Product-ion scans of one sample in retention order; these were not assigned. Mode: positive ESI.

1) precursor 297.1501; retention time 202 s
mz,intensity
81.0691,36
99.0816,36
123.0883,20
165.1391,19
189.0685,20
195.0792,19
199.0794,33
205.0617,20
211.0768,37
219.0785,25
223.0721,36
231.0809,20
232.0893,23
237.0901,70
249.0914,23
261.1346,22
277.2285,47
278.2315,31
279.1387,54
280.1479,25
295.2372,83
297.1483,100

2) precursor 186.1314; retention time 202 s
mz,intensity
75.0208,17
79.0192,17
95.0150,21
99.0649,10
101.0427,16
103.0587,14
107.0538,23
109.0646,13
116.9720,19
127.0313,18
127.0935,55
128.0941,10
135.0366,14
145.0390,20
145.0854,13
145.1079,16
146.1140,10
153.1279,11
161.0793,15
163.1148,100
164.1161,25
181.1278,21

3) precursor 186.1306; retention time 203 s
mz,intensity
75.0272,11
79.0223,19
84.9600,21
93.0349,11
99.0627,11
99.0796,10
103.0622,10
106.0104,15
114.9588,17
120.0487,10
127.0955,41
132.9647,12
134.0282,19
145.1045,33
146.1099,16
147.0605,11
153.1196,11
157.1123,11
163.1151,100
164.0601,11
164.1176,24
181.1241,17

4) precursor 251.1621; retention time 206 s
mz,intensity
94.0668,11
99.0452,6
116.0031,7
118.0698,7
121.0630,10
132.9977,7
134.0973,10
136.0946,7
147.0102,8
151.9803,8
166.1347,8
176.1451,7
177.9861,6
215.0795,10
223.1242,7
225.0987,9
226.0356,8
227.9715,7
232.1264,7
233.1573,16
235.1909,7
251.1612,100

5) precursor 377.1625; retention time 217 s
mz,intensity
105.0327,4
106.0339,2
160.9902,12
163.0732,3
179.0023,17
197.0124,10
197.0840,12
198.0150,3
206.0886,5
215.0210,5
258.1020,100
260.0992,2
277.0732,3
295.0808,7
313.0961,3
361.2905,2

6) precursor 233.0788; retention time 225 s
mz,intensity
79.0484,6
119.0596,12
130.0284,8
160.9931,11
163.1499,7
164.9968,15
179.9728,4
183.0637,10
188.0917,12
196.0368,10
197.0060,10
199.0674,12
205.9437,7
209.1782,9
215.1737,12
219.0721,11
221.0394,5
233.0815,100

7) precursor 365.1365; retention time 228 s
mz,intensity
81.0693,9
107.0841,7
119.0774,6
132.0112,6
145.1038,6
160.9910,6
187.1515,7
195.1357,6
207.1466,6
222.2129,6
233.1319,6
239.0892,5
257.1556,8
286.1139,5
289.0823,6
295.0891,8
308.1651,6
318.2577,6
348.2201,6
363.1767,10
363.2110,7
365.1383,100

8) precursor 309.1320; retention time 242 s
mz,intensity
81.0688,18
99.0448,17
107.0888,25
125.0956,16
133.0987,15
158.1557,21
160.9971,17
165.0032,16
165.0516,18
175.0874,21
193.1569,26
229.1655,20
245.1270,15
249.1075,20
255.0350,16
261.1421,24
264.1709,15
282.7583,16
289.1819,18
297.1215,21
307.1866,19
309.1331,100

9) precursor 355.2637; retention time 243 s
mz,intensity
81.0695,15
85.0277,15
93.0694,15
95.0830,20
105.0683,19
107.0871,24
119.0848,11
129.0672,12
133.1041,14
145.1016,24
159.1170,20
161.1378,11
173.1344,14
189.1613,17
193.1228,17
213.1616,12
227.1855,13
257.2271,14
275.1927,12
336.2114,12
353.0968,18
355.2684,100

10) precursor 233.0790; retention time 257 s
mz,intensity
77.0142,5
85.1034,8
93.0690,4
123.0837,5
123.1150,8
132.0837,9
135.1214,4
150.9333,6
151.8877,5
158.1145,7
159.0275,5
160.9880,7
171.0498,11
173.1323,6
180.0739,7
197.0170,3
202.1063,9
204.0362,7
218.0674,8
221.1123,6
233.0813,100

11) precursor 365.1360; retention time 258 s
mz,intensity
84.0825,5
85.0283,12
95.0822,5
111.0793,4
130.0628,4
136.9908,5
147.0862,8
149.1325,4
153.0439,5
159.1174,4
181.1016,4
205.0463,4
206.1464,4
219.0187,7
222.1487,4
238.1835,4
252.1162,6
263.0776,4
281.2283,5
300.6954,5
302.1838,4
365.1334,100

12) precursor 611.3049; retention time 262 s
mz,intensity
83.0838,8
97.0983,9
109.1006,8
125.0942,10
147.1163,13
148.0502,8
154.0766,8
161.1232,8
163.1392,9
189.1145,13
200.0400,21
219.1914,8
226.9419,9
248.0648,11
266.0687,25
338.6849,8
345.1984,8
364.1790,8
365.1320,12
454.3035,9
592.3033,16
611.3085,100

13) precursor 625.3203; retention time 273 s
mz,intensity
93.0715,6
125.0986,6
125.9905,6
171.0977,6
173.1064,5
225.9370,6
227.1255,6
228.1233,4
228.9112,11
254.9235,4
269.9369,5
287.9518,5
309.9549,4
329.9523,5
331.9565,5
351.9667,7
413.9784,4
540.0048,8
558.0187,6
622.0296,82
623.0358,28
625.3237,100

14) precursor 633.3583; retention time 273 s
mz,intensity
85.0276,28
91.0568,7
105.0459,9
130.0870,8
131.0826,7
136.0596,8
221.0785,7
221.1411,7
267.1757,7
283.0654,7
320.6689,9
321.2565,8
337.1076,10
385.2333,7
393.2635,8
525.4286,7
530.2973,8
549.0663,8
614.3351,12
615.3525,8
631.4060,13
633.3612,100

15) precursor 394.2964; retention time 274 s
mz,intensity
78.0432,13
83.0850,18
85.0293,91
93.0717,19
109.1034,28
135.1193,13
145.1010,24
157.0981,13
172.1351,13
173.1057,13
191.1788,25
211.1310,11
239.1334,12
251.1277,11
271.1427,15
281.1273,12
322.8707,11
357.2078,17
369.1910,19
392.2354,12
392.2734,22
394.2981,100

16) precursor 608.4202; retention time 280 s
mz,intensity
83.0830,9
93.0714,9
121.1060,10
140.1112,10
150.0599,10
159.1136,15
275.2004,10
339.2697,11
357.2794,100
358.2862,10
395.2245,35
396.2273,13
413.2341,26
414.2313,10
415.2381,10
431.2507,53
432.2449,10
449.2542,58
450.2672,27
467.2648,18
555.3359,16
605.4730,9

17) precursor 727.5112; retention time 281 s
mz,intensity
81.0706,17
97.0276,13
97.0588,11
149.0554,11
152.0867,13
197.0697,10
209.1340,14
236.0747,11
278.2116,16
335.2189,100
336.2282,30
337.2342,20
339.2048,11
357.6610,10
359.8651,12
367.1785,14
392.8568,10
395.2389,13
417.2315,13
443.2430,11
486.5428,12
725.4501,14

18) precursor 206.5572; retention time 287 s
mz,intensity
77.0375,11
105.0115,3
105.0328,100
106.0339,3
106.0520,2
117.0000,6
128.9625,3
136.9705,3
149.9841,2
160.9882,7
163.1101,3
165.9931,2
167.9982,2
171.1257,4
179.0008,29
187.1472,2
188.0732,3
195.0068,3
195.0434,4
197.0105,18
198.0201,3
200.9818,2

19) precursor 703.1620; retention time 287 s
mz,intensity
105.0328,5
116.9983,3
149.0596,37
150.0625,3
160.9902,22
161.9930,2
179.0019,24
197.0115,21
215.0222,12
216.0270,3
249.0432,9
267.0534,10
285.0648,8
353.0666,2
371.0778,4
389.0485,18
390.0500,3
391.0431,5
407.0566,100
408.0588,18
409.0561,26
410.0587,4

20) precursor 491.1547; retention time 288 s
mz,intensity
105.0334,16
149.0599,13
160.9909,6
179.0022,5
197.0125,4
215.0215,3
334.0966,100
335.0990,8
336.0947,2
475.1092,4

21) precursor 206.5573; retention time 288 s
mz,intensity
77.0375,16
104.9688,3
105.0328,100
106.0115,3
106.0387,10
107.0365,3
121.9673,3
126.9940,3
140.9630,3
141.0757,3
147.9828,6
149.0623,6
152.1006,4
160.9931,5
164.9874,4
176.9983,3
179.0020,19
180.0029,3
182.1268,3
197.0120,41
199.9813,3
204.0510,4

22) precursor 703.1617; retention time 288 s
mz,intensity
105.0340,9
116.9993,4
149.0593,49
150.0630,6
160.9913,29
179.0015,25
197.0116,21
198.0197,4
215.0220,15
249.0432,9
267.0569,10
285.0650,9
286.0736,3
371.0822,7
389.0489,34
390.0421,3
391.0416,4
407.0585,100
408.0597,18
409.0521,25
410.0670,4
425.0684,4

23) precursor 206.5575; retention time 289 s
mz,intensity
77.0413,8
83.0509,3
105.0335,100
106.0356,4
125.0507,2
128.9851,2
160.9901,5
161.0133,2
161.1102,2
163.9871,3
169.9534,2
179.0016,13
183.9735,2
187.1176,2
191.1275,2
195.0116,2
195.0312,3
196.0574,2
197.0138,9
204.0516,5

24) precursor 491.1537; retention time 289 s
mz,intensity
77.0362,2
85.0276,11
105.0328,20
107.0868,2
121.0952,2
124.9993,2
133.1022,2
149.0591,14
160.9891,3
179.0011,10
197.0113,7
215.0215,7
249.0424,2
334.0959,100
335.1019,11
336.0903,3
337.1114,4
475.1073,5

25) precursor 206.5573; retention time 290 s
mz,intensity
84.9641,15
95.0485,17
95.0837,15
105.0340,100
112.9919,13
128.0515,12
134.9887,15
142.9663,12
143.9990,7
145.0760,12
150.9784,7
159.1189,19
160.9936,21
179.0035,37
180.0023,11
197.0111,33
202.9863,13

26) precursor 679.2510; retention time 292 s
mz,intensity
113.0595,5
121.1001,6
164.0785,6
178.9944,4
185.1003,5
193.1249,5
207.1126,4
286.1011,5
337.1057,70
338.1090,12
365.0204,5
365.1359,100
365.2234,5
366.1435,23
367.1491,6
415.2785,5
418.7689,4
535.2705,6
542.9702,5
619.2318,8
636.1992,5
677.4619,7

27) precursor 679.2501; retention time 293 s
mz,intensity
81.0680,13
83.0499,9
91.0400,14
117.9985,9
121.1013,14
133.0993,9
149.0624,10
157.1026,9
216.0179,8
243.0266,8
245.2321,8
251.0853,9
253.1548,8
263.2356,8
337.1069,62
338.1060,27
365.1331,100
366.1423,24
367.1469,10
409.0991,8
619.2355,13
677.3836,11

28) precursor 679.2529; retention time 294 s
mz,intensity
83.0861,9
93.0683,8
95.0848,4
133.1000,5
151.1167,6
163.0603,6
175.1479,7
184.0755,4
244.8939,5
245.2276,6
246.2358,4
263.2371,18
264.2446,6
337.1068,56
337.2762,20
338.1121,15
355.2853,9
362.2386,5
365.1368,100
366.1455,15
565.9890,5
619.2287,7

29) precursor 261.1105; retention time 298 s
mz,intensity
109.0704,7
119.0864,20
145.0133,12
151.0366,11
161.0318,11
170.9046,17
171.0346,11
179.0701,11
196.0983,11
197.1308,19
208.0349,7
228.1333,16
230.0452,4
249.1156,10
261.1108,100

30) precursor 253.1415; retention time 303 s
mz,intensity
83.0822,8
85.0634,7
94.9780,8
97.0613,7
107.0837,15
109.0291,6
109.0984,15
110.1076,8
115.0079,7
133.1035,8
145.1002,11
149.1308,10
162.9915,7
164.0195,9
171.0039,7
185.1342,11
189.0485,10
191.0871,8
210.9604,9
245.0803,8
249.0623,13
253.1431,100

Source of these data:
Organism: Homo sapiens
Acquired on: maXis
Preparation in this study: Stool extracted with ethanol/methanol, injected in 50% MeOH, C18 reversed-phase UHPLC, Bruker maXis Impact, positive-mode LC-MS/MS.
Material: stool
Extract: ethanol extraction
Recent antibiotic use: <1 month
Dataset: CMI - UVA Fecal Metabolomics 10.11.2018
